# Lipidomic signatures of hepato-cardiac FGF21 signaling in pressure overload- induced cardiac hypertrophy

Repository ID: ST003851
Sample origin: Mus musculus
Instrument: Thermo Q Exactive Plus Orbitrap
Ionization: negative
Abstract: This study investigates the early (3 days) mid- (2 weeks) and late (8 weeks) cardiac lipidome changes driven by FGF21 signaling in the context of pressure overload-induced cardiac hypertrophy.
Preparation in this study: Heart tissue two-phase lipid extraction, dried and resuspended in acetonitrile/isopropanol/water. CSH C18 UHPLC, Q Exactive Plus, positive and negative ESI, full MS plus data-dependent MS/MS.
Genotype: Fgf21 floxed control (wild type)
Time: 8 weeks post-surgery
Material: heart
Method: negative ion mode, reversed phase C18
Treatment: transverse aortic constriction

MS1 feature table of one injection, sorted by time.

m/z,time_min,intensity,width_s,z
763.6043,18.85,3.4e5,76,-
742.6325,18.85,2.1e5,85,-
266.1514,18.85,1.2e5,46,-
581.5267,18.85,9.4e4,16,-
667.0607,18.85,6.0e4,8,-
207.0113,18.86,1.9e5,80,-
730.6198,18.86,1.4e5,40,-
718.5750,18.86,6.5e4,59,-
367.2319,18.86,6.3e4,109,-
230.9881,18.86,6.0e4,9,-
312.1675,18.87,1.1e5,45,-
623.0340,18.87,5.7e4,7,-
183.0078,18.89,6.8e4,12,-
175.0865,18.89,6.6e4,24,-
275.1405,18.90,6.4e4,40,-
595.0227,18.90,6.2e4,62,-
609.5578,18.91,8.7e4,23,-
242.1760,18.91,6.7e4,152,-
164.9957,18.91,5.7e4,27,-
746.6072,18.92,2.5e5,58,-
587.0356,18.92,6.4e4,7,-
599.0348,18.92,6.0e4,30,-
521.0443,18.92,5.7e4,22,-
545.0256,18.93,8.4e4,35,-
539.0349,18.93,6.6e4,29,-
1028.8693,18.93,5.9e4,37,-
641.0448,18.94,6.3e4,63,-
523.0598,18.94,6.0e4,15,-
210.8478,18.95,1.5e5,4,-
573.0570,18.95,6.3e4,21,-
212.1033,18.96,1.2e5,60,-
431.0162,18.96,9.4e4,8,-
495.0289,18.96,8.1e4,15,-
224.9982,18.96,6.2e4,77,-
377.0449,18.96,6.2e4,6,-
230.9874,18.96,5.8e4,6,-
601.0516,18.96,5.7e4,11,-
295.0013,18.96,5.7e4,10,-
267.0100,18.98,2.1e5,4,-
219.1133,18.98,1.9e5,87,-
